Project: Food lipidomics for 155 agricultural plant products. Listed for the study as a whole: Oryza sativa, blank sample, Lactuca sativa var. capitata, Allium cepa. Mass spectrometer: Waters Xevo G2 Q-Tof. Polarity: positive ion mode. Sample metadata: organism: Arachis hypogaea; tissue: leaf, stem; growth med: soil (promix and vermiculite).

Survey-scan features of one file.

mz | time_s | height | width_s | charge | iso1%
167.036 | 649 | 3.7e2 | 3 | - | -
151.124 | 650 | 5.2e2 | 3 | - | -
483.490 | 650 | 1.0e3 | 2 | - | -
690.499 | 650 | 7.4e2 | 2 | - | -
169.134 | 650 | 1.2e3 | 3 | - | -
129.103 | 650 | 7.4e2 | 2 | - | -
853.860 | 650 | 3.6e2 | 3 | - | -
419.311 | 650 | 3.2e2 | 2 | - | -
483.470 | 650 | 9.6e2 | 3 | - | -
188.961 | 651 | 7.1e2 | 3 | - | -
1026.931 | 651 | 7.0e2 | 3 | 1 | 55
171.149 | 651 | 6.0e2 | 8 | - | -
979.900 | 651 | 1.1e3 | 2 | - | -
692.522 | 651 | 4.3e2 | 4 | - | -
484.496 | 651 | 4.2e2 | 4 | - | -
409.390 | 651 | 1.1e3 | 4 | - | -
392.287 | 651 | 6.3e2 | 3 | - | -
410.387 | 651 | 4.3e2 | 2 | - | -
207.157 | 651 | 4.2e2 | 4 | - | -
338.343 | 651 | 4.2e2 | 3 | - | -
183.150 | 651 | 4.0e2 | 5 | - | -
989.937 | 652 | 1.8e3 | 7 | - | -
871.577 | 652 | 1.2e3 | 2 | - | -
1086.991 | 652 | 8.5e2 | 1 | - | -
483.496 | 652 | 7.2e2 | 4 | - | -
958.921 | 652 | 5.3e2 | 2 | - | -
957.901 | 652 | 4.8e2 | 3 | - | -
758.576 | 652 | 4.6e2 | 3 | - | -
147.931 | 652 | 1.3e3 | 6 | - | -
575.504 | 652 | 4.8e2 | 3 | - | -
139.123 | 652 | 4.4e2 | 5 | - | -
1026.947 | 652 | 3.5e2 | 5 | - | -
862.855 | 653 | 2.0e3 | 1 | 1 | 64
958.903 | 653 | 5.7e2 | 3 | - | -
128.111 | 653 | 4.0e2 | 3 | - | -
688.500 | 653 | 3.4e2 | 2 | - | -
918.893 | 653 | 8.5e2 | 2 | - | -
990.939 | 653 | 7.4e2 | 4 | 1 | 43
125.107 | 653 | 7.1e2 | 4 | - | -
950.936 | 653 | 4.9e2 | 1 | - | -
959.937 | 653 | 4.3e2 | 3 | - | -
714.502 | 653 | 4.0e2 | 3 | - | -
979.915 | 653 | 1.0e3 | 1 | - | -
391.284 | 653 | 1.9e3 | 36 | - | -
957.926 | 653 | 4.7e2 | 2 | - | -
1029.953 | 653 | 3.5e2 | 3 | - | -
1085.981 | 654 | 1.1e3 | 4 | 1 | 100
993.871 | 654 | 3.4e2 | 2 | - | -
690.515 | 654 | 9.6e2 | 4 | - | -
1133.826 | 654 | 6.6e2 | 5 | - | -
978.895 | 654 | 6.0e2 | 3 | - | -
139.120 | 654 | 4.9e2 | 2 | - | -
864.877 | 654 | 3.3e2 | 2 | - | -
1134.811 | 654 | 3.3e2 | 1 | - | -
862.844 | 654 | 1.9e3 | 4 | - | -
995.928 | 654 | 7.0e2 | 2 | - | -
1135.817 | 654 | 5.8e2 | 3 | - | -
976.930 | 654 | 5.7e2 | 2 | - | -
894.552 | 654 | 4.9e2 | 2 | - | -
1030.962 | 654 | 4.0e2 | 4 | - | -
813.824 | 655 | 1.1e3 | 2 | - | -
536.435 | 655 | 6.3e2 | 3 | - | -
128.102 | 655 | 8.8e2 | 2 | - | -
149.936 | 655 | 3.8e2 | 3 | - | -
1088.016 | 655 | 7.4e2 | 3 | - | -
996.945 | 655 | 5.9e2 | 1 | - | -
904.893 | 655 | 4.3e2 | 2 | - | -
139.123 | 656 | 5.1e2 | 5 | - | -
1087.961 | 656 | 4.9e2 | 3 | - | -
1135.801 | 656 | 4.6e2 | 3 | - | -
926.883 | 656 | 4.3e2 | 4 | - | -
893.537 | 656 | 3.9e2 | 3 | - | -
951.913 | 656 | 5.5e2 | 3 | - | -
183.146 | 656 | 5.2e2 | 2 | - | -
871.571 | 656 | 4.7e2 | 2 | - | -
1087.002 | 656 | 9.3e2 | 3 | 1 | 67
151.123 | 656 | 5.7e2 | 3 | - | -
114.090 | 656 | 4.4e2 | 4 | - | -
996.960 | 657 | 6.6e2 | 1 | - | -
978.930 | 657 | 5.2e2 | 2 | - | -
991.937 | 657 | 3.9e2 | 2 | - | -
149.932 | 657 | 1.2e3 | 9 | - | -
111.092 | 657 | 1.1e3 | 3 | - | -
915.872 | 657 | 5.9e2 | 3 | - | -
694.739 | 657 | 3.3e2 | 3 | - | -
950.933 | 657 | 5.2e2 | 3 | - | -
980.933 | 657 | 3.7e2 | 2 | - | -
427.369 | 658 | 7.1e2 | 4 | - | -
188.958 | 658 | 9.5e2 | 13 | - | -
301.216 | 658 | 8.7e2 | 2 | - | -
183.154 | 658 | 4.3e2 | 2 | - | -
982.915 | 658 | 3.8e2 | 2 | - | -
129.103 | 658 | 8.5e2 | 2 | - | -
427.381 | 658 | 6.5e2 | 2 | - | -
903.863 | 658 | 4.6e2 | 1 | - | -
237.172 | 658 | 4.2e2 | 1 | - | -
988.938 | 659 | 4.4e2 | 2 | - | -
950.913 | 659 | 5.4e2 | 2 | - | -
183.148 | 659 | 5.9e2 | 11 | - | -
893.547 | 659 | 3.7e2 | 1 | - | -
171.133 | 659 | 3.4e2 | 2 | - | -
169.133 | 660 | 9.3e2 | 4 | - | -
690.510 | 660 | 7.6e2 | 7 | - | -
872.581 | 660 | 4.5e2 | 2 | - | -
207.161 | 660 | 4.6e2 | 7 | - | -
814.656 | 660 | 4.1e2 | 1 | - | -
536.443 | 660 | 3.6e2 | 4 | - | -
1044.944 | 661 | 4.7e2 | 1 | - | -
171.152 | 661 | 5.5e2 | 2 | - | -
151.122 | 661 | 4.9e2 | 2 | - | -
392.286 | 662 | 4.7e2 | 4 | - | -
338.336 | 662 | 3.6e2 | 4 | - | -
782.571 | 662 | 3.3e2 | 4 | - | -
190.959 | 662 | 7.2e2 | 4 | - | -
695.463 | 662 | 4.1e2 | 1 | - | -
536.435 | 662 | 3.8e2 | 2 | - | -
758.579 | 662 | 4.5e2 | 3 | - | -
1015.953 | 662 | 4.3e2 | 5 | - | -
450.359 | 662 | 3.7e2 | 4 | - | -
1090.873 | 662 | 3.2e2 | 1 | - | -
716.538 | 662 | 3.2e2 | 4 | - | -
139.124 | 662 | 4.3e2 | 3 | - | -
129.102 | 663 | 6.8e2 | 2 | - | -
114.094 | 663 | 5.3e2 | 2 | - | -
811.640 | 663 | 4.8e2 | 2 | - | -
852.856 | 663 | 1.7e3 | 7 | - | -
853.840 | 663 | 1.0e3 | 3 | - | -
853.877 | 663 | 6.0e2 | 2 | - | -
894.570 | 663 | 3.5e2 | 3 | - | -
301.215 | 664 | 9.4e2 | 1 | - | -
1014.943 | 664 | 7.3e2 | 3 | 1 | 84
903.877 | 664 | 1.5e3 | 5 | 1 | 35
427.375 | 664 | 6.1e2 | 5 | - | -
811.651 | 664 | 5.3e2 | 3 | - | -
758.565 | 664 | 4.2e2 | 4 | - | -
171.152 | 664 | 3.6e2 | 2 | - | -
183.154 | 665 | 6.1e2 | 3 | - | -
207.161 | 665 | 5.5e2 | 2 | - | -
419.310 | 665 | 5.2e2 | 2 | - | -
158.151 | 665 | 4.5e2 | 2 | - | -
873.574 | 665 | 3.6e2 | 1 | - | -
695.471 | 665 | 3.6e2 | 3 | - | -
128.109 | 665 | 7.3e2 | 3 | - | -
279.159 | 665 | 5.0e2 | 1 | - | -
813.645 | 665 | 4.3e2 | 6 | - | -
392.293 | 665 | 4.8e2 | 3 | - | -
1041.976 | 666 | 8.8e2 | 2 | - | -
994.926 | 666 | 6.3e2 | 2 | 1 | 63
391.279 | 666 | 1.7e3 | 2 | - | -
1040.956 | 666 | 8.0e2 | 2 | - | -
207.165 | 666 | 4.9e2 | 2 | - | -
907.530 | 666 | 3.6e2 | 2 | - | -
156.139 | 666 | 5.3e2 | 2 | - | -
128.107 | 666 | 4.4e2 | 2 | - | -
893.531 | 666 | 4.2e2 | 1 | 1 | 45
450.362 | 666 | 4.2e2 | 3 | - | -
1041.963 | 667 | 6.6e2 | 1 | - | -
171.149 | 667 | 5.3e2 | 5 | - | -
536.440 | 667 | 3.5e2 | 2 | - | -
102.092 | 667 | 4.4e2 | 2 | - | -
151.122 | 667 | 3.8e2 | 3 | - | -
147.931 | 667 | 1.4e3 | 15 | - | -
871.553 | 667 | 5.6e2 | 2 | - | -
155.116 | 667 | 5.4e2 | 1 | - | -
943.900 | 667 | 3.3e2 | 3 | - | -
279.157 | 667 | 6.6e2 | 3 | - | -
995.965 | 667 | 5.8e2 | 2 | - | -
904.863 | 667 | 3.6e2 | 4 | - | -
427.388 | 668 | 6.2e2 | 3 | - | -
994.937 | 668 | 1.2e3 | 4 | 1 | 46
338.343 | 668 | 3.4e2 | 4 | - | -
871.575 | 668 | 8.8e2 | 3 | 1 | 67
427.376 | 669 | 5.4e2 | 4 | - | -
936.884 | 669 | 3.6e2 | 2 | - | -
964.925 | 669 | 7.0e2 | 1 | - | -
812.641 | 669 | 3.2e2 | 4 | - | -
153.128 | 669 | 4.5e2 | 3 | - | -
994.955 | 669 | 5.7e2 | 3 | - | -
209.079 | 669 | 3.8e2 | 1 | - | -
815.674 | 669 | 3.5e2 | 3 | - | -
1044.988 | 669 | 3.3e2 | 2 | - | -
718.534 | 670 | 4.6e2 | 2 | - | -
392.278 | 670 | 3.7e2 | 3 | - | -
690.507 | 670 | 1.1e3 | 10 | - | -
409.386 | 670 | 7.6e2 | 1 | - | -
301.220 | 670 | 6.9e2 | 8 | - | -
965.935 | 670 | 4.9e2 | 2 | - | -
170.130 | 670 | 1.4e3 | 14 | - | -
783.566 | 670 | 3.3e2 | 2 | - | -
1002.939 | 670 | 6.1e2 | 3 | - | -
940.905 | 670 | 4.4e2 | 2 | - | -
129.100 | 671 | 4.1e2 | 2 | - | -
1046.996 | 671 | 3.6e2 | 2 | - | -
190.960 | 671 | 6.0e2 | 6 | - | -
188.966 | 671 | 4.3e2 | 1 | - | -
1090.872 | 671 | 3.8e2 | 2 | - | -
195.125 | 671 | 3.3e2 | 1 | - | -
428.377 | 671 | 3.6e2 | 1 | - | -
199.172 | 671 | 6.3e2 | 2 | - | -
1003.950 | 671 | 5.0e2 | 3 | - | -
